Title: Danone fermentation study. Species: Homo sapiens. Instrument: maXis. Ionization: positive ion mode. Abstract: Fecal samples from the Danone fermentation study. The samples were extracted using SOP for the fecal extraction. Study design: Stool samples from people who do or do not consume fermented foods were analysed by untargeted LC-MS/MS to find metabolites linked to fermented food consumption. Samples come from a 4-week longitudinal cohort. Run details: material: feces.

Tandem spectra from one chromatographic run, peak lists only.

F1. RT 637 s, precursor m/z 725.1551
++++ (50-100%): 725.154 706.485 685.437 706.154 | +++ (20-50%): 706.819 721.497 721.159 707.159 721.833 | ++ (5-20%): 87.045

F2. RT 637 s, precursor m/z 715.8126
++++ (50-100%): 715.819 | ++ (5-20%): 713.830 712.482 337.104 712.816 101.095 87.044 712.545 389.254 115.075

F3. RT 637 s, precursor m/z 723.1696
++++ (50-100%): 721.156 720.828 721.500 685.437 | +++ (20-50%): 87.046 706.152 723.164 | ++ (5-20%): 706.491 686.442 719.503

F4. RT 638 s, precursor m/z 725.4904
++++ (50-100%): 725.489 706.152 706.489 | +++ (20-50%): 685.435 706.821 | ++ (5-20%): 707.157 686.433 87.044 723.838 723.162

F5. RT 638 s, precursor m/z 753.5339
++++ (50-100%): 749.842 750.173 750.513 706.483 753.526 706.147 706.817 | +++ (20-50%): 707.156 751.528 751.171

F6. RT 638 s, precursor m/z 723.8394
++++ (50-100%): 706.483 721.160 720.828 685.434 706.157 721.493 | +++ (20-50%): 723.839 686.446 706.817 721.831

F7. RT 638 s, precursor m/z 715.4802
++++ (50-100%): 715.486 | +++ (20-50%): 712.152 711.818 | ++ (5-20%): 337.100 712.459 117.090 186.123 712.501 446.285 496.330

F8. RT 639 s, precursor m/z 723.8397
++++ (50-100%): 720.833 721.496 721.831 685.436 686.441 706.493 706.156 721.162 | +++ (20-50%): 706.826 87.044

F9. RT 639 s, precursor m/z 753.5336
++++ (50-100%): 706.486 750.180 753.526 706.822 749.840 | +++ (20-50%): 706.155 750.530 749.495 750.850 737.507

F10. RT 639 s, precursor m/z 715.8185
++++ (50-100%): 715.820 | +++ (20-50%): 714.174 | ++ (5-20%): 712.148 712.818 409.270 711.824 337.104 713.833 712.468 117.090

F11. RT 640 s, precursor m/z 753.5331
++++ (50-100%): 749.841 753.528 750.178 706.824 706.482 706.151 | +++ (20-50%): 707.155 117.092 750.512 157.117

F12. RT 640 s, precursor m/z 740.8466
++++ (50-100%): 740.849 | +++ (20-50%): 737.511 738.516 | ++ (5-20%): 739.198 175.132 739.018 117.092 389.269 738.842 489.828

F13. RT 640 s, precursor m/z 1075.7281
++++ (50-100%): 1075.731 | +++ (20-50%): 1073.744 | ++ (5-20%): 1048.222 1073.253 1053.228 1047.750 87.045 99.081 1052.707 81.032

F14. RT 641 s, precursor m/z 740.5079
++++ (50-100%): 740.509 | ++ (5-20%): 737.501 738.853 737.471 738.522 733.177 337.104 233.170 737.901 | + (0-5%): 301.201

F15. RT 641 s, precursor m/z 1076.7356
++++ (50-100%): 1076.734 | +++ (20-50%): 1073.751 | ++ (5-20%): 1073.244 1048.230 1074.255 1048.745 1047.735 1074.752 706.487 1053.721

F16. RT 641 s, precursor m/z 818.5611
++++ (50-100%): 818.561 815.549 815.040 | +++ (20-50%): 814.537 816.067 816.563 | ++ (5-20%): 706.812 87.043 816.895 117.090

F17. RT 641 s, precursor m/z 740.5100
++++ (50-100%): 740.508 | ++ (5-20%): 738.853 738.519 101.096 337.105 365.138 | + (0-5%): 607.401 736.456 737.512 117.091

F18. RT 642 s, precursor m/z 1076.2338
++++ (50-100%): 1076.229 | +++ (20-50%): 1073.243 | ++ (5-20%): 1074.269 1073.762 1048.248 1047.720 1052.713 261.166 1048.751 | + (0-5%): 1053.739

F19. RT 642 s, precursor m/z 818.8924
++++ (50-100%): 818.892 | +++ (20-50%): 816.065 815.537 816.568 815.033 816.915 | ++ (5-20%): 706.491 817.244 814.544 87.043

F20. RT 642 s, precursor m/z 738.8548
++++ (50-100%): 735.454 736.457 | ++ (5-20%): 157.121 738.854 447.300 689.455 337.101 306.205 101.097 365.246

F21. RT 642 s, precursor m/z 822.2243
++++ (50-100%): 818.564 818.898 822.218 820.566 818.226 819.225 | +++ (20-50%): 820.235 819.911 87.044 819.569

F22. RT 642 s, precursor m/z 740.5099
++++ (50-100%): 740.510 | ++ (5-20%): 737.506 738.853 679.483 733.201 612.411 337.113 738.452 738.528 738.990

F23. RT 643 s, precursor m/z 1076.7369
++++ (50-100%): 1076.739 | +++ (20-50%): 1073.749 | ++ (5-20%): 1074.258 1073.257 1074.764 1048.230 1047.726 1053.227 87.044 1052.712

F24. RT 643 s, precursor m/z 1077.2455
++++ (50-100%): 1077.250 1075.729 | +++ (20-50%): 1073.751 | ++ (5-20%): 1074.772 1074.244 1073.245 1075.269 1047.722 1053.227 1048.729

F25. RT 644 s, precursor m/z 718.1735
++++ (50-100%): 715.486 715.818 | +++ (20-50%): 716.150 716.482 81.033 87.044 | ++ (5-20%): 380.258 447.294 467.805 273.189

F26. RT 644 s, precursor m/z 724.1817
++++ (50-100%): 685.434 724.180 87.043 117.090 | +++ (20-50%): 383.264 706.483 706.155 467.308 722.516 686.439

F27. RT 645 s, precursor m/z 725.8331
++++ (50-100%): 725.832 | ++ (5-20%): 723.842 724.175 685.438 | + (0-5%): 723.500 723.167 117.090 87.043 706.486 686.440

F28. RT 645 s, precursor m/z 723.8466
++++ (50-100%): 723.843 685.437 87.044 679.458 175.134 | +++ (20-50%): 505.339 447.290 721.499 117.090 99.081

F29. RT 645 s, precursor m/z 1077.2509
++++ (50-100%): 1077.253 | +++ (20-50%): 1075.729 | ++ (5-20%): 1074.258 1073.754 1074.763 1075.270 | + (0-5%): 737.508 1047.722 1073.237 175.129

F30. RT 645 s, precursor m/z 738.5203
++++ (50-100%): 735.462 | +++ (20-50%): 736.462 738.522 175.133 689.447 | ++ (5-20%): 489.319 733.515 447.298 325.214 363.911

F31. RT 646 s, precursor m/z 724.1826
++++ (50-100%): 724.179 685.434 117.090 | +++ (20-50%): 447.299 99.079 679.464 621.419 505.333 467.308 563.381

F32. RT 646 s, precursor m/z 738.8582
++++ (50-100%): 735.463 736.461 | +++ (20-50%): 738.863 679.461 467.312 | ++ (5-20%): 460.306 305.878 117.091 447.297 724.497

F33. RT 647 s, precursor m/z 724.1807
++++ (50-100%): 724.181 117.092 87.043 | +++ (20-50%): 685.435 679.460 467.309 563.383 438.286 525.357 505.334

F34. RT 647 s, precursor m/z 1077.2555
++++ (50-100%): 1077.250 | +++ (20-50%): 1075.726 | ++ (5-20%): 1074.778 1074.261 | + (0-5%): 1073.775 1075.289 679.457 1073.241 911.639 795.539

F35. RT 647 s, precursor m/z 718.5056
++++ (50-100%): 715.477 117.091 467.311 438.295 273.184 716.152 525.362 186.125 679.464 | +++ (20-50%): 101.096

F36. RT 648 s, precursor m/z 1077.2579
++++ (50-100%): 1077.252 | +++ (20-50%): 1075.722 | ++ (5-20%): 1074.281 1074.769 1075.277 679.470 | + (0-5%): 1073.240 853.592 737.503 795.540

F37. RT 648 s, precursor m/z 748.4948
++++ (50-100%): 725.497 726.170 725.834 | +++ (20-50%): 744.841 | ++ (5-20%): 726.499 745.169 726.835 744.499 87.044 337.105

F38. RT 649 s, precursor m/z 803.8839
++++ (50-100%): 803.884 | +++ (20-50%): 802.228 | ++ (5-20%): 801.902 725.511 801.234 800.888 801.581 337.104 | + (0-5%): 405.249 491.322

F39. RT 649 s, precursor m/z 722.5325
++++ (50-100%): 679.462 621.423 447.294 467.309 389.254 505.333 305.874 563.380 117.091 554.371

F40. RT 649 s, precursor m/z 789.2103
++++ (50-100%): 789.204 | +++ (20-50%): 785.519 786.017 787.547 787.043 786.534 | ++ (5-20%): 725.500 445.236 787.221 87.046

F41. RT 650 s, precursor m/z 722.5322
++++ (50-100%): 389.251 679.461 117.091 621.419 525.355 99.082 496.330 563.379 409.270 267.180

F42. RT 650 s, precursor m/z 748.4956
++++ (50-100%): 725.832 725.501 726.171 | +++ (20-50%): 726.504 744.835 | ++ (5-20%): 726.838 744.506 745.508 745.181 615.583

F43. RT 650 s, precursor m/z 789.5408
++++ (50-100%): 789.542 | +++ (20-50%): 787.558 786.536 786.018 785.519 787.035 | ++ (5-20%): 787.879 787.220 445.236 726.506

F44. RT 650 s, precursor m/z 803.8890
++++ (50-100%): 803.883 | ++ (5-20%): 802.232 801.890 726.156 726.487 233.176 117.090 175.133 725.476 | + (0-5%): 99.081

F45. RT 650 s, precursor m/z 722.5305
++++ (50-100%): 679.461 325.218 467.310 496.334 621.417 447.296 389.251 175.133 525.352 409.264

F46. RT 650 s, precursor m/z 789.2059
++++ (50-100%): 789.209 | +++ (20-50%): 786.525 786.023 785.520 | ++ (5-20%): 787.545 725.498 787.228 787.038 124.088 87.044

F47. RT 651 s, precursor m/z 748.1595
++++ (50-100%): 725.835 725.499 726.164 | +++ (20-50%): 726.501 744.840 | ++ (5-20%): 744.502 745.163 726.830 744.180 746.138

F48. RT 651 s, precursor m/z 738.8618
++++ (50-100%): 735.503 735.443 735.168 | +++ (20-50%): 738.858 736.472 735.838 87.045 | ++ (5-20%): 723.486 607.412 612.431

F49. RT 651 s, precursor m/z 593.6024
++++ (50-100%): 310.310 | +++ (20-50%): 593.604 | ++ (5-20%): 327.336 311.315 309.328 591.372 590.411 | + (0-5%): 226.957 590.363 591.540

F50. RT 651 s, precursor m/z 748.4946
++++ (50-100%): 725.499 725.836 726.171 | +++ (20-50%): 726.506 | ++ (5-20%): 745.177 744.834 744.501 748.505 726.841 745.515

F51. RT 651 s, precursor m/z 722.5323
++++ (50-100%): 679.461 447.293 438.290 117.091 467.308 389.250 525.352 680.469 496.327 563.377

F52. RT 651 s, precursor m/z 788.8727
++++ (50-100%): 788.872 | +++ (20-50%): 786.025 785.520 786.537 | ++ (5-20%): 787.221 787.011 740.175 787.046 531.356 87.046

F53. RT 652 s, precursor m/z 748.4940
++++ (50-100%): 725.833 725.499 726.167 | +++ (20-50%): 744.839 744.509 726.504 | ++ (5-20%): 745.168 745.523 726.833 745.841

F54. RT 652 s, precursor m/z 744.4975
++++ (50-100%): 740.844 725.500 725.834 740.510 744.503 726.174 741.184 | +++ (20-50%): 741.512 | ++ (5-20%): 726.498 741.847

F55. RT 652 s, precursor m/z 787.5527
++++ (50-100%): 786.022 785.512 787.548 | +++ (20-50%): 783.538 740.178 725.481 | ++ (5-20%): 785.883 725.849 784.538 402.269

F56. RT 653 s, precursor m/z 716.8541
++++ (50-100%): 117.091 247.830 267.176 438.287 496.332 389.252 99.079 175.131 81.031 409.266

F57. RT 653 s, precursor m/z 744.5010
++++ (50-100%): 740.848 725.837 725.500 744.501 741.178 740.509 726.167 | +++ (20-50%): 741.517 726.507 | ++ (5-20%): 742.854

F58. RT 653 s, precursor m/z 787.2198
++++ (50-100%): 785.517 | +++ (20-50%): 784.541 787.217 783.852 783.204 124.084 725.505 695.454 783.887 | ++ (5-20%): 783.520

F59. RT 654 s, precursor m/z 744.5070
++++ (50-100%): 740.843 725.833 725.500 744.499 726.169 740.512 741.180 | +++ (20-50%): 742.512 741.515 726.503

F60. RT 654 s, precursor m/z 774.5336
++++ (50-100%): 774.532 725.494 | +++ (20-50%): 725.843 726.177 772.874 | ++ (5-20%): 771.513 772.552 226.952 337.097 772.025
